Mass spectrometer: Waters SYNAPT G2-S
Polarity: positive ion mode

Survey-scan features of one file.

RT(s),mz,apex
628,802.795,4.7e2
628,445.169,3.3e2
628,182.191,3.2e2
628,350.268,3.1e2
628,612.182,2.6e2
632,174.128,1.2e3
632,271.188,1.0e3
632,270.977,4.7e2
632,151.087,4.3e2
632,708.803,4.1e2
632,262.181,4.0e2
632,489.193,3.9e2
632,153.102,3.7e2
632,457.268,3.7e2
632,520.819,3.2e2
632,829.725,2.4e2
632,180.067,2.2e2
637,705.508,1.9e3
637,201.074,1.4e3
637,125.071,6.2e2
637,147.092,4.2e2
637,189.051,3.9e2
637,299.109,3.2e2
637,338.108,3.1e2
637,608.786,2.7e2
637,400.216,2.5e2
637,789.630,2.1e2
640,216.128,5.2e2
640,472.811,4.9e2
640,227.126,4.8e2
640,134.072,4.7e2
640,136.087,4.7e2
640,150.092,3.3e2
640,240.002,2.6e2
640,165.139,2.4e2
645,377.120,6.7e2
645,734.806,6.7e2
645,366.139,6.3e2
645,305.157,4.5e2
645,750.774,3.7e2
645,191.130,3.6e2
645,235.131,3.0e2
645,172.097,2.8e2
648,405.172,8.5e2
648,152.119,7.3e2
648,150.104,5.8e2
648,229.069,4.8e2
648,257.100,3.8e2
648,164.107,3.0e2
648,155.156,2.8e2
648,175.123,2.7e2
648,251.046,2.3e2
648,245.116,2.2e2
653,553.380,1.8e3
653,123.092,1.5e3
653,125.091,1.0e3
653,135.003,9.3e2
653,326.380,7.8e2
653,181.096,4.7e2
653,792.762,4.2e2
653,456.840,3.1e2
653,277.103,3.0e2
653,831.680,2.9e2
653,166.123,2.3e2
657,185.115,9.6e2
657,682.795,4.3e2
657,286.951,3.8e2
657,153.114,3.5e2
657,551.630,2.7e2
657,448.888,2.5e2
657,490.914,2.3e2
660,719.523,6.0e2
660,290.074,5.1e2
660,180.113,4.5e2
660,100.076,3.4e2
660,229.103,3.4e2
660,465.172,2.6e2
660,175.098,2.6e2
660,143.959,2.5e2
660,464.861,2.5e2
665,257.136,1.5e3
665,175.133,6.5e2
665,734.813,6.4e2
665,149.108,4.1e2
665,537.353,4.0e2
665,509.320,3.4e2
665,329.157,2.6e2
665,282.279,2.6e2
665,692.838,2.5e2
668,582.401,2.1e3
668,333.334,3.6e2
668,167.079,3.5e2
668,546.824,3.2e2
668,168.114,3.0e2
668,818.764,2.8e2
673,125.108,1.6e3
673,218.920,3.8e2
673,114.092,3.5e2
673,642.815,2.9e2
673,279.158,2.7e2
673,438.858,2.7e2
673,269.137,2.7e2
673,181.111,2.3e2
676,367.152,1.1e3
676,383.126,7.3e2
676,817.670,5.0e2
676,293.172,4.5e2
676,167.118,3.9e2
676,157.086,3.9e2
676,666.828,3.4e2
676,421.151,3.2e2
676,309.205,2.6e2
676,191.117,2.5e2
676,141.103,2.4e2
676,127.087,2.4e2
681,301.162,1.0e3
681,215.089,7.4e2
681,144.081,7.0e2
681,148.112,4.9e2
681,166.110,4.9e2
681,301.143,4.4e2
681,845.699,3.7e2
681,277.106,3.3e2
681,761.568,3.1e2
681,151.098,3.0e2
681,312.259,3.0e2
681,708.800,2.8e2
681,316.181,2.5e2
685,420.888,6.4e2
685,259.152,5.0e2
685,172.114,4.8e2
685,139.125,4.3e2
685,118.066,3.3e2
685,557.093,3.0e2
685,202.134,2.9e2
685,130.160,2.7e2
685,631.111,2.4e2
688,611.424,1.6e3
688,110.072,7.8e2
688,691.490,4.9e2
688,301.167,4.7e2
688,705.500,4.5e2
688,262.179,3.3e2
688,640.828,2.7e2
688,299.111,2.4e2
693,258.138,4.6e2
693,786.832,4.3e2
693,343.173,4.2e2
693,327.251,3.8e2
693,184.112,3.5e2
693,556.857,3.4e2
696,271.152,1.0e3
696,326.378,7.8e2
696,294.939,7.2e2
696,244.925,4.9e2
696,273.133,4.1e2
696,135.092,4.1e2
696,435.165,3.4e2
696,376.218,3.3e2
696,349.183,2.5e2
696,299.184,2.4e2
696,726.776,2.3e2
696,259.078,2.2e2
701,779.146,8.6e2
701,258.279,8.3e2
701,677.476,3.5e2
701,313.236,3.5e2
701,152.083,3.2e2
701,120.082,3.0e2
701,733.533,3.0e2
701,205.109,2.3e2
701,192.114,2.2e2
705,677.439,2.1e3
705,245.100,1.3e3
705,243.121,1.2e3
705,354.285,6.8e2
705,151.123,5.3e2
705,760.215,4.5e2
705,274.168,4.2e2
705,770.849,3.8e2
705,369.298,3.7e2
705,181.096,3.2e2
705,136.077,1.9e2
709,357.147,2.1e3
709,637.964,8.4e2
709,640.440,7.7e2
709,759.220,5.6e2
709,758.221,5.5e2
709,368.426,5.1e2
709,425.134,4.0e2
709,325.141,3.7e2
709,614.809,3.4e2
709,221.116,3.3e2
709,214.253,3.1e2
709,362.150,3.1e2
709,335.218,2.9e2
709,313.212,2.7e2
709,612.185,2.6e2
709,123.101,2.4e2
709,175.124,1.9e2
713,373.121,1.2e3
713,178.135,4.5e2
713,164.107,3.9e2
713,329.229,3.8e2
713,389.096,3.8e2
713,776.793,3.7e2
713,249.146,3.0e2
713,207.098,3.0e2
713,377.178,2.9e2
716,150.103,8.0e2
716,187.095,6.7e2
716,289.068,4.6e2
716,326.889,4.2e2
716,259.913,3.1e2
716,199.095,2.5e2
716,171.063,2.3e2
716,141.068,2.2e2
721,485.303,5.3e2
721,634.875,4.6e2
721,133.076,3.6e2
721,232.169,3.4e2
721,413.323,3.4e2
721,834.737,3.3e2
724,355.153,1.2e3
724,371.126,7.8e2
724,469.328,6.7e2
724,377.122,5.0e2
724,250.178,3.7e2
724,359.203,3.1e2
724,240.002,3.0e2
724,546.820,2.8e2
724,377.209,2.8e2
724,447.905,2.5e2
724,143.959,2.5e2
724,178.098,2.2e2
729,155.155,3.6e2
729,380.898,3.0e2
729,180.102,3.0e2
729,720.522,2.4e2
729,149.071,2.4e2
729,191.030,2.3e2
733,333.094,6.5e2
733,239.089,6.4e2
733,353.210,3.5e2
733,771.608,3.3e2
733,164.144,3.3e2
733,705.131,2.8e2
733,121.076,2.3e2
733,752.779,2.1e2
733,204.151,2.1e2
737,233.078,9.7e2
737,331.209,8.5e2
737,817.666,5.5e2
737,245.136,5.0e2
737,420.887,4.9e2
737,153.103,4.6e2
737,303.105,4.0e2
737,161.108,3.8e2
737,682.794,3.6e2
737,750.772,3.3e2
737,167.080,3.2e2
737,677.451,2.5e2
741,261.131,1.4e3
741,598.840,4.5e2
741,787.579,4.3e2
741,260.898,3.8e2
741,438.860,3.2e2
741,114.092,3.1e2
741,257.100,3.1e2
741,178.159,2.9e2
744,273.094,1.8e3
744,139.123,6.7e2
744,201.110,5.7e2
744,220.113,5.5e2
744,572.832,4.6e2
744,156.080,4.0e2
744,190.109,4.0e2
744,221.163,3.5e2
744,504.842,3.3e2
744,761.587,2.6e2
744,808.744,2.5e2
744,141.102,2.3e2
744,164.081,2.2e2
744,132.082,2.2e2
744,445.169,2.2e2
749,188.118,4.3e2
749,302.078,4.2e2
749,165.102,4.1e2
749,556.859,3.6e2
749,682.801,3.2e2
749,165.139,2.6e2
749,208.113,2.3e2
749,124.076,2.2e2
752,402.356,3.5e2
752,179.118,3.3e2
752,184.112,2.9e2
752,191.130,2.9e2
752,360.361,2.6e2
752,277.178,2.1e2
757,354.284,7.9e2
757,355.283,7.3e2
757,259.115,6.4e2
757,350.261,5.1e2
757,421.232,4.6e2
757,585.300,4.5e2
757,591.290,4.4e2
757,666.829,4.0e2
757,127.087,3.3e2
757,373.217,3.3e2
757,175.098,3.2e2
757,533.219,3.1e2
757,261.146,2.8e2
757,274.098,2.8e2
761,280.097,6.6e2
761,595.349,5.6e2
761,163.123,3.5e2
761,489.192,3.3e2
761,706.473,2.5e2
761,140.083,1.8e2
765,150.102,7.0e2
765,164.119,5.5e2
765,285.204,5.4e2
765,274.171,5.0e2
765,318.124,4.6e2
765,556.643,3.7e2
765,194.129,3.7e2
765,154.098,3.6e2
765,284.332,3.5e2
765,277.104,3.3e2
765,200.184,3.1e2
765,155.155,3.0e2
765,130.159,2.9e2
765,221.075,2.6e2
769,375.214,1.5e3
769,138.103,1.1e3
769,315.178,1.1e3
769,341.265,6.5e2
769,368.424,4.3e2
769,141.984,4.2e2
769,174.103,3.3e2
769,677.480,2.9e2
769,764.876,2.0e2
772,137.108,1.1e3
772,111.092,8.3e2
772,166.109,4.4e2
772,354.894,3.6e2
772,661.391,3.3e2
772,283.224,3.1e2
772,182.191,2.9e2
777,109.077,8.1e2
777,705.419,5.9e2
777,764.375,5.1e2
777,734.373,4.0e2
777,124.076,3.2e2
777,181.109,3.0e2
777,691.393,2.5e2
780,122.097,1.5e3
780,174.082,6.2e2
780,285.131,5.1e2
780,313.235,3.9e2
780,449.198,3.8e2
780,192.138,3.4e2
785,162.103,8.5e2
785,698.335,4.7e2
785,373.222,4.6e2
785,187.145,3.7e2
789,483.178,1.6e3
789,399.177,1.5e3
789,415.152,1.0e3
789,243.942,8.3e2
789,520.819,7.0e2
789,514.245,6.6e2
789,250.867,5.7e2
789,785.369,5.5e2
789,463.276,5.5e2
789,107.061,5.2e2
789,138.092,4.4e2
789,257.100,3.1e2
793,232.897,2.0e3
793,368.871,1.7e3
793,274.873,1.7e3
793,352.897,1.6e3
793,216.923,1.5e3
793,148.087,1.4e3
793,724.779,1.3e3
793,478.835,1.3e3
793,248.871,1.2e3
793,656.792,1.2e3
793,290.074,1.0e3
793,234.894,1.0e3
793,546.823,9.9e2
793,808.742,9.9e2
793,384.845,9.5e2
793,124.923,8.7e2
793,139.915,8.6e2
793,370.869,8.1e2
793,752.789,7.6e2
793,818.763,7.4e2
793,485.291,7.4e2
793,740.753,6.2e2
